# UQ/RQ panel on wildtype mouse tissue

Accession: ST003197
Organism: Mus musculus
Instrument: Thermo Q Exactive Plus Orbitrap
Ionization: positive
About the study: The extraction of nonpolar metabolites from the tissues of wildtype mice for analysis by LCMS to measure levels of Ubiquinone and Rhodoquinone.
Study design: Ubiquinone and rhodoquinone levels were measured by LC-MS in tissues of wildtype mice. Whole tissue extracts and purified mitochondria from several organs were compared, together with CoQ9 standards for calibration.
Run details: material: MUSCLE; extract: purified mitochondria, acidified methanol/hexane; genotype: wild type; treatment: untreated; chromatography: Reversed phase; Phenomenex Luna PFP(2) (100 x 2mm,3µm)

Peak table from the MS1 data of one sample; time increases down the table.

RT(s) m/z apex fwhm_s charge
88 750.535 1.5e4 66 -
88 629.502 4.2e4 3 -
88 847.642 1.6e4 5 1
89 767.561 2.0e4 45 -
89 846.635 3.2e4 9 -
90 818.609 3.6e4 5 1
91 837.540 1.8e4 48 -
92 749.531 1.8e4 60 -
93 810.591 1.7e4 10 1
93 835.605 2.3e4 20 -
94 774.596 4.6e4 3 1
96 814.076 1.7e4 3 -
96 813.562 2.3e4 3 -
96 740.545 1.6e4 13 -
96 904.714 2.2e4 5 -
97 731.576 3.2e4 4 -
97 730.570 7.2e4 4 -
97 791.562 5.4e4 5 2
98 789.628 1.6e4 5 -
99 769.553 7.0e4 5 2
102 748.533 2.8e4 4 -
102 747.532 5.9e4 4 2
102 759.574 1.4e4 8 -
103 746.573 1.4e4 17 -
104 644.511 1.5e4 3 -
104 725.522 6.6e4 4 1
105 962.738 1.9e4 5 1
105 726.023 5.1e4 4 2
105 643.520 3.9e4 4 -
105 764.534 1.6e4 20 1
106 636.323 2.5e4 5 1
106 714.540 1.8e4 3 -
107 703.509 6.8e4 3 -
107 704.010 5.4e4 4 2
108 816.699 1.4e4 10 -
109 810.593 1.6e4 17 -
110 681.997 4.9e4 3 2
110 670.513 2.2e4 3 1
110 789.629 1.7e4 36 -
111 763.604 1.4e4 13 -
113 659.985 4.5e4 4 2
113 659.483 6.1e4 4 1
114 846.621 1.5e4 19 -
114 740.546 1.8e4 66 1
115 626.485 2.1e4 4 -
115 810.597 1.5e4 1 -
115 744.564 1.5e4 14 -
116 637.971 3.9e4 4 -
116 651.535 1.6e4 22 -
117 637.470 5.8e4 4 1
117 818.591 1.7e4 39 -
118 752.532 1.4e4 12 -
120 615.456 5.1e4 3 2
121 846.618 1.4e4 4 -
122 834.243 1.8e4 148 -
122 816.705 1.4e4 5 -
123 810.592 1.7e4 25 -
123 768.556 6.6e4 86 -
125 814.534 1.8e4 11 -
126 837.548 1.4e4 1 -
127 814.539 1.8e4 2 -
129 764.535 1.7e4 30 -
129 722.503 1.8e4 41 -
130 795.567 1.5e4 36 -
133 767.561 1.8e4 17 -
133 837.540 1.7e4 17 -
136 746.574 1.5e4 19 -
136 814.526 1.4e4 1 -
137 832.242 2.3e4 205 -
138 795.570 1.4e4 5 -
139 814.535 1.7e4 5 -
140 749.531 1.8e4 80 -
140 846.620 1.5e4 33 -
141 709.511 1.7e4 42 -
142 810.590 1.5e4 2 -
143 812.515 2.0e4 29 -
143 746.576 1.8e4 7 -
148 812.505 1.5e4 1 -
149 812.517 2.0e4 5 -
150 816.711 1.5e4 11 1
150 837.533 1.4e4 1 -
151 606.971 4.6e4 9 -
151 606.470 6.5e4 10 -
151 750.535 1.4e4 34 1
152 607.474 1.8e4 9 -
153 814.535 1.4e4 14 -
153 752.535 1.4e4 14 -
154 764.533 1.5e4 12 -
155 837.540 1.5e4 12 -
156 795.573 1.5e4 26 -
157 828.550 1.4e4 4 -
157 812.510 2.9e4 9 1
157 810.595 2.3e4 11 -
157 789.628 2.1e4 27 -
157 954.791 1.8e4 4 -
158 731.591 1.9e4 26 -
158 816.711 1.6e4 10 -
158 804.557 1.5e4 5 -
158 620.520 2.9e4 2 -
158 786.604 2.8e4 113 -
158 783.574 2.2e4 13 -
158 767.560 1.9e4 21 -
159 763.606 1.5e4 35 -
159 787.599 1.4e4 4 -
159 731.591 1.7e4 7 -
161 746.574 1.7e4 8 -
162 814.536 1.4e4 5 -
164 846.617 1.4e4 7 -
166 635.992 4.1e4 10 -
166 636.493 2.1e4 7 -
167 764.534 1.4e4 3 -
168 635.491 5.4e4 11 -
171 837.539 1.5e4 9 -
172 789.629 1.7e4 36 -
173 731.588 1.7e4 11 -
174 752.533 1.4e4 11 -
178 837.540 1.6e4 12 -
182 816.712 1.4e4 12 -
184 665.013 2.9e4 13 1
186 665.468 1.6e4 7 -
195 810.593 1.7e4 33 1
197 769.565 1.4e4 18 -
200 812.507 1.7e4 6 -
200 837.539 1.4e4 44 -
203 693.534 3.2e4 17 2
208 789.632 1.4e4 21 -
213 722.510 1.4e4 6 -
221 786.501 1.9e4 18 -
223 723.514 1.4e4 70 -
228 723.056 2.3e4 17 1
229 722.552 3.2e4 12 -
231 746.577 1.6e4 7 -
233 837.536 1.9e4 9 -
235 954.792 6.7e4 12 1
235 675.568 6.6e4 4 1
235 784.589 6.1e4 4 1
235 780.558 5.3e4 6 1
235 756.554 4.7e4 4 1
235 926.764 4.0e4 12 1
235 832.581 3.7e4 4 1
235 804.554 3.3e4 4 1
235 950.758 3.2e4 3 1
235 870.705 3.0e4 5 1
235 858.719 2.9e4 10 1
235 894.699 2.4e4 3 -
235 746.600 2.4e4 2 -
235 914.769 2.4e4 13 1
235 922.728 2.3e4 4 1
235 924.741 1.9e4 4 -
235 884.751 1.8e4 4 1
235 940.776 1.8e4 4 -
235 754.543 1.7e4 9 -
235 871.700 1.4e4 13 -
235 902.759 5.8e4 12 1
235 830.563 5.6e4 4 1
235 872.724 5.3e4 12 1
235 815.702 5.3e4 15 1
235 886.766 4.5e4 9 1
235 828.549 4.2e4 4 1
235 874.737 2.9e4 4 -
235 856.588 2.5e4 3 1
235 952.773 2.2e4 4 1
235 844.695 1.9e4 4 -
235 976.772 1.9e4 5 1
235 741.552 1.8e4 13 -
235 622.454 1.8e4 5 -
235 820.607 1.7e4 15 -
235 771.506 1.6e4 5 -
235 898.731 1.6e4 8 -
235 978.798 1.5e4 4 1
236 731.589 3.6e4 7 -
236 813.680 2.3e4 13 -
237 605.550 3.5e4 23 1
237 603.539 2.5e4 14 1
237 818.596 2.4e4 15 1
237 846.616 2.1e4 21 1
238 790.555 5.7e4 197 -
239 614.488 3.0e4 5 -
239 796.559 2.5e4 9 -
239 777.576 1.5e4 14 -
239 836.520 7.3e4 7 1
239 816.689 2.1e4 6 -
240 778.574 2.1e4 13 -
240 793.566 6.3e4 15 -
240 764.523 5.7e4 7 -
240 768.558 5.2e4 18 1
240 740.545 3.2e4 18 -
240 784.602 2.3e4 10 -
241 624.507 2.1e4 5 -
241 704.530 2.0e4 4 -
241 873.733 1.8e4 8 -
242 749.533 3.7e4 21 -
242 748.525 2.4e4 9 -
242 770.569 2.2e4 9 -
242 703.540 2.2e4 7 -
242 692.530 2.5e4 10 -
242 747.532 1.9e4 7 -
242 756.589 1.7e4 6 -
243 767.560 3.8e4 17 -
243 750.537 3.3e4 12 -
243 746.579 3.3e4 9 -
243 725.520 2.2e4 9 -
243 710.504 1.8e4 9 -
244 752.531 5.3e4 6 -
244 726.583 3.5e4 8 1
244 703.528 3.2e4 4 -
244 833.441 2.9e4 12 -
244 753.519 2.5e4 4 -
244 739.516 2.0e4 6 -
244 659.497 3.2e4 2 -
244 748.532 2.8e4 7 -
244 718.550 2.1e4 9 -
244 662.498 1.8e4 5 -
244 647.493 1.7e4 4 -
244 952.589 1.6e4 6 1
244 852.427 1.5e4 10 -
245 635.466 5.7e4 10 -
245 790.537 5.5e4 6 -
245 614.480 5.3e4 7 -
245 724.523 2.6e4 12 -
245 737.540 2.0e4 4 2
245 659.985 1.6e4 2 -
245 603.449 3.3e4 4 -
245 774.594 3.2e4 6 -
245 682.492 2.7e4 7 -
245 611.182 1.9e4 7 1
245 834.448 1.8e4 8 -
246 738.506 3.6e4 9 1
246 730.428 2.8e4 9 -
246 617.457 2.1e4 5 -
246 702.406 1.9e4 6 -
246 666.455 1.8e4 12 -
246 615.958 1.8e4 3 -
246 762.612 1.6e4 4 -
246 890.637 1.5e4 6 -
247 618.419 2.6e4 7 -
247 676.412 6.4e4 2 -
247 636.469 4.8e4 6 -
247 631.362 4.8e4 2 -
247 686.386 3.0e4 8 -
247 604.398 2.7e4 5 -
247 754.531 2.3e4 7 -
247 631.472 2.2e4 5 -
247 705.530 2.1e4 5 -
247 638.658 2.0e4 9 1
248 878.504 4.6e4 11 -
248 818.613 2.9e4 17 -
248 772.625 2.8e4 3 -
248 721.475 2.7e4 8 -
248 879.492 2.7e4 7 -
248 605.465 1.4e4 6 -
248 906.558 7.4e4 9 1
248 693.545 4.8e4 5 -
248 774.601 4.1e4 11 -
248 630.481 2.9e4 9 -
248 876.672 2.8e4 9 -
248 682.477 2.7e4 7 -
248 638.536 2.4e4 4 -
248 747.516 2.2e4 4 -
248 611.507 2.1e4 10 -
248 778.585 2.1e4 5 -
248 811.529 1.9e4 5 -
248 925.667 1.9e4 5 -
248 801.593 1.5e4 7 -
248 807.591 1.5e4 5 -
248 897.157 1.4e4 6 -
248 713.063 1.4e4 12 -
249 686.545 7.5e4 7 1
249 635.481 7.4e4 9 -
249 600.473 6.9e4 17 -
249 750.591 6.3e4 3 -
249 652.548 4.5e4 4 -
249 649.502 3.5e4 12 -
249 675.501 2.4e4 12 -
249 795.441 2.4e4 3 -
249 920.698 2.2e4 9 -
249 655.485 1.9e4 10 -
249 622.436 1.6e4 6 -
249 611.354 1.5e4 12 -
249 888.619 1.4e4 6 -
249 709.020 1.4e4 6 -
250 610.625 7.5e4 12 1
250 856.517 7.3e4 10 1
250 751.575 6.6e4 9 -
250 868.671 5.6e4 7 -
250 694.028 5.3e4 13 -
250 786.602 4.5e4 17 -
250 714.542 4.2e4 9 -
250 710.586 3.8e4 5 1
250 904.695 3.5e4 12 -
250 803.596 2.1e4 4 -
250 836.609 2.0e4 6 -
250 893.686 1.9e4 5 -
250 676.520 1.9e4 7 -
250 666.552 1.7e4 4 -
250 839.539 1.6e4 6 -
250 605.473 1.6e4 6 -
250 723.046 5.0e4 12 -
250 602.480 4.0e4 4 -
250 740.550 3.0e4 10 -
250 812.649 3.0e4 7 -
250 976.681 2.5e4 4 -
250 649.986 1.6e4 11 -
251 700.554 7.1e4 19 -
251 612.506 6.9e4 15 1
251 633.495 6.5e4 6 -
251 606.474 6.3e4 12 2
251 670.513 4.9e4 9 -
251 832.644 4.3e4 17 -
251 788.611 4.1e4 3 -
251 897.708 3.8e4 9 -
251 731.552 3.2e4 2 -
251 784.587 3.0e4 9 -
251 954.664 2.6e4 3 -
251 697.524 2.3e4 12 -
251 679.009 2.1e4 10 -
251 921.728 1.6e4 4 -
251 877.667 1.4e4 9 -
251 763.511 1.4e4 5 -
252 897.177 5.8e4 4 -
252 665.007 5.5e4 14 -
252 635.989 4.5e4 13 1
252 626.487 4.2e4 10 -
252 689.525 4.2e4 14 -
252 610.503 4.1e4 12 -
252 714.553 3.7e4 6 -
252 861.480 3.2e4 4 -
252 767.532 2.9e4 7 -
252 854.579 2.5e4 9 -
252 783.588 2.3e4 7 -
252 713.442 2.2e4 14 -
252 766.070 2.0e4 11 -
252 607.481 2.0e4 7 -
252 693.023 1.8e4 15 -
252 811.510 1.8e4 4 -
252 862.645 1.8e4 12 -
252 637.380 1.6e4 11 -
252 728.589 5.4e4 9 -
252 816.647 4.1e4 10 -
252 745.587 3.8e4 12 -
252 699.523 2.9e4 7 -
252 741.559 2.7e4 8 -
252 634.984 1.4e4 19 -
253 809.614 5.0e4 6 2
253 679.481 4.7e4 4 -
253 701.548 4.2e4 13 -
253 926.196 3.7e4 3 2
253 773.599 3.5e4 4 -
253 715.553 3.0e4 2 -
253 831.628 2.6e4 11 -
253 768.623 2.5e4 7 -
253 697.515 2.4e4 6 -
253 655.383 2.2e4 3 -
253 637.396 1.8e4 6 -
253 718.553 7.1e4 3 -
253 616.466 6.6e4 28 -
253 723.501 6.4e4 5 -
253 752.605 3.6e4 7 -
253 776.586 3.4e4 22 -
253 733.559 3.1e4 23 -
253 939.518 2.4e4 6 -
253 839.652 2.3e4 4 -
253 710.490 2.2e4 10 -
253 873.629 1.8e4 4 -
253 641.470 1.7e4 11 -
254 773.438 7.3e4 7 -
254 693.545 6.5e4 4 -
254 851.627 4.9e4 10 1
254 838.637 4.3e4 4 -
254 860.674 3.0e4 9 -
254 790.596 3.0e4 7 -
254 631.474 2.9e4 6 -
254 837.613 2.8e4 9 -
254 928.696 2.8e4 5 -
254 954.721 2.7e4 3 -
254 668.537 2.6e4 6 -
254 741.571 2.5e4 5 -
254 779.597 2.3e4 12 -
254 924.641 2.3e4 6 -
254 875.651 2.2e4 9 -
254 789.613 2.2e4 4 -
254 699.408 2.2e4 11 -
254 858.683 1.9e4 4 -
254 722.038 1.8e4 12 -
254 753.619 1.8e4 4 -
254 910.172 1.6e4 8 -
254 951.641 1.6e4 7 -
254 637.388 1.4e4 6 -
255 674.515 7.5e4 5 -
255 660.487 6.9e4 12 -
255 780.604 6.8e4 3 -
255 640.551 6.3e4 10 1
255 823.106 5.9e4 10 2
255 742.572 4.2e4 11 -
255 610.637 4.0e4 4 -
255 820.616 3.9e4 8 1
255 956.744 3.4e4 9 -
255 608.484 3.2e4 3 -
255 988.680 2.9e4 2 1
255 968.694 2.8e4 8 -
